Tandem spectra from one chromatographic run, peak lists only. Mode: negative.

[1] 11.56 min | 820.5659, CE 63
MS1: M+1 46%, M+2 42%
(168.042 0.184) (224.068 0.032) (255.230 0.032) (256.237 0.027) (279.233 1.000) (280.234 0.199) (281.247 0.204) (282.243 0.026) (283.264 0.391) (284.265 0.058)

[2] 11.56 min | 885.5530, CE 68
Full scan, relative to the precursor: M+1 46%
(152.996 0.266) (222.998 0.087) (241.012 0.363) (242.015 0.053) (259.020 0.042) (283.265 1.000) (284.268 0.156) (303.233 0.211) (305.247 0.201) (306.249 0.052)

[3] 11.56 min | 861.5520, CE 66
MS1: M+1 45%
(152.994 0.419) (223.001 0.141) (241.012 0.461) (259.021 0.110) (279.232 0.529) (280.236 0.167) (281.249 0.579) (282.248 0.068) (283.264 1.000) (284.266 0.176)

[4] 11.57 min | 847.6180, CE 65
(168.042 1.000) (169.046 0.062) (224.066 0.036) (279.233 0.060) (281.244 0.031) (283.263 0.161) (284.270 0.132) (305.246 0.222) (306.252 0.093) (307.261 0.066)

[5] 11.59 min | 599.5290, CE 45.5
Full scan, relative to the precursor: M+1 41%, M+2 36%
(205.157 0.568) (273.012 0.651) (323.986 0.644) (363.007 0.655) (370.992 1.000) (376.983 0.943) (390.975 0.613) (407.989 0.726) (424.970 0.741) (482.983 0.819)

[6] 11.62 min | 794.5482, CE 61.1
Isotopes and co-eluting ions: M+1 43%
(168.042 0.429) (169.044 0.062) (224.069 0.054) (255.233 0.566) (256.237 0.088) (279.232 0.239) (281.248 1.000) (282.250 0.186) (283.263 0.073) (305.248 0.060)

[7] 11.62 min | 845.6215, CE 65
(168.043 1.000) (169.046 0.030) (224.069 0.040) (279.232 0.051) (283.264 0.228) (284.267 0.047) (303.229 0.030) (305.248 0.258) (306.253 0.048) (307.259 0.023)

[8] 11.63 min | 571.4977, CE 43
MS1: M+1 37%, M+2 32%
(286.022 0.367) (286.989 0.417) (290.984 0.544) (304.978 1.000) (337.006 0.523) (340.982 0.392) (356.996 0.421) (369.244 0.400) (393.006 0.366) (440.967 0.410)

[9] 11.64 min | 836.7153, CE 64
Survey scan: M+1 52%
(151.995 0.104) (152.994 0.198) (168.042 1.000) (223.002 0.093) (255.230 0.310) (256.236 0.135) (279.232 0.253) (282.251 0.130) (283.263 0.339) (500.975 0.114)

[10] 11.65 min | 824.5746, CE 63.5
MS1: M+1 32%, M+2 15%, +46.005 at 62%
(168.042 0.459) (255.231 0.295) (256.236 0.094) (279.232 0.256) (280.235 0.401) (281.247 1.000) (282.250 0.521) (283.262 0.584) (284.265 0.273) (305.248 0.113)

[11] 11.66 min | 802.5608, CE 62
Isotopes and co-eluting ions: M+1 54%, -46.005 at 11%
(168.043 0.699) (255.233 0.497) (256.235 0.170) (269.249 0.076) (279.233 1.000) (280.235 0.176) (281.247 0.795) (282.250 0.093) (303.232 0.097) (305.246 0.213)

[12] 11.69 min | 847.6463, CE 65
(168.043 1.000) (169.044 0.062) (279.235 0.054) (281.250 0.026) (283.264 0.091) (284.266 0.032) (285.271 0.022) (305.248 0.112) (306.251 0.059) (307.261 0.051)

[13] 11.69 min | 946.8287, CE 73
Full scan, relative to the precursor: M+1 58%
(130.966 0.570) (207.022 1.000) (220.972 0.610) (222.990 0.628) (279.230 0.613) (354.982 0.950) (414.973 0.869) (481.017 0.540) (484.977 0.757) (802.327 0.575)

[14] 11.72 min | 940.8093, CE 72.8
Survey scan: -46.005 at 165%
(147.885 0.684) (216.990 0.793) (255.008 0.598) (264.987 0.575) (284.993 0.967) (316.980 0.688) (457.976 0.581) (492.010 0.635) (512.978 1.000) (535.015 0.617)

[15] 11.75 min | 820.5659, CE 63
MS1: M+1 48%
(168.042 0.748) (169.046 0.057) (224.069 0.067) (279.232 1.000) (280.235 0.241) (281.248 0.196) (282.248 0.052) (283.263 0.460) (284.267 0.087) (307.265 0.046)

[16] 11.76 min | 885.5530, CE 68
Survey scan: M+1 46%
(134.979 0.073) (152.994 0.391) (223.001 0.078) (241.011 0.418) (283.263 1.000) (284.267 0.183) (303.232 0.210) (304.238 0.077) (305.246 0.274) (306.251 0.104)

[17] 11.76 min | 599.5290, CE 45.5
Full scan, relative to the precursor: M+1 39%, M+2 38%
(235.001 1.000) (349.009 0.614) (352.977 0.797) (379.989 0.801) (382.990 0.597) (395.028 0.734) (402.010 0.666) (433.950 0.787) (442.003 0.654) (586.663 0.925)

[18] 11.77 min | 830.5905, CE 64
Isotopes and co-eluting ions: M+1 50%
(152.997 0.047) (168.043 1.000) (255.229 0.042) (279.233 0.348) (280.233 0.093) (281.248 0.189) (283.264 0.162) (284.268 0.075) (303.229 0.041) (305.248 0.071)

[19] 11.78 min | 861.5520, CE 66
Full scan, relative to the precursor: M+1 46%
(152.995 0.326) (168.043 0.628) (204.989 0.106) (241.013 0.499) (259.021 0.133) (279.233 0.648) (281.248 0.537) (282.250 0.189) (283.264 1.000) (284.268 0.229)

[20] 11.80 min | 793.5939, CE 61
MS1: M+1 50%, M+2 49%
(168.042 1.000) (169.044 0.046) (255.231 0.392) (256.237 0.075) (279.232 0.123) (280.235 0.059) (281.248 0.448) (282.250 0.099) (283.264 0.086) (305.246 0.027)

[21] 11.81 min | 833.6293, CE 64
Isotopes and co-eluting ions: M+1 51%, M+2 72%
(168.042 1.000) (169.044 0.038) (255.231 0.033) (279.232 0.093) (281.248 0.031) (297.281 0.025)

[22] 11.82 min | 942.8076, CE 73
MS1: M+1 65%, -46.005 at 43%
(128.892 0.760) (130.887 1.000) (132.883 0.536) (142.991 0.646) (159.007 0.597) (280.995 0.603) (298.991 0.584) (304.980 0.601) (475.023 0.629) (684.964 0.635)

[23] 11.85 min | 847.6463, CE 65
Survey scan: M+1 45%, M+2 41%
(168.042 1.000) (169.047 0.039) (283.263 0.047) (305.246 0.046)

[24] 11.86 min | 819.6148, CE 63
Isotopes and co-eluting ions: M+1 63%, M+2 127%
(168.042 1.000) (169.046 0.023) (224.070 0.022) (279.232 0.447) (280.236 0.089) (281.246 0.122) (283.263 0.245) (284.267 0.067)

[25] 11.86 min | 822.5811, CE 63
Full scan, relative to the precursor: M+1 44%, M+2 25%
(168.042 1.000) (169.046 0.076) (224.071 0.041) (255.234 0.031) (279.233 0.290) (280.236 0.161) (281.247 0.375) (282.250 0.065) (283.263 0.310) (284.269 0.094)

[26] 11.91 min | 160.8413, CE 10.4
(102.997 0.213) (114.996 0.332) (118.029 0.449) (121.006 0.066) (142.993 0.374) (143.862 0.097) (160.843 1.000)

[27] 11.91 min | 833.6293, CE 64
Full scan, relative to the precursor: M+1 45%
(168.043 1.000) (169.046 0.034) (279.232 0.033) (283.265 0.021)

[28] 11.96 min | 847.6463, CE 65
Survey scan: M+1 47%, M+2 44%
(168.043 1.000) (169.046 0.060) (797.660 0.024)

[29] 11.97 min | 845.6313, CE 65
(168.043 1.000) (169.045 0.028) (283.262 0.026) (305.248 0.026) (797.651 0.021)

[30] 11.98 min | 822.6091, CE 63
(168.042 1.000) (169.046 0.125) (170.047 0.037) (279.231 0.147) (280.234 0.074) (281.249 0.380) (282.247 0.032) (283.262 0.211) (284.265 0.038) (309.277 0.030)

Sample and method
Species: Homo sapiens
Acquired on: Agilent 6550 QTOF
Clinical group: unexplained infertility
Method: RPLC negative mode
Material: follicular fluid
Sample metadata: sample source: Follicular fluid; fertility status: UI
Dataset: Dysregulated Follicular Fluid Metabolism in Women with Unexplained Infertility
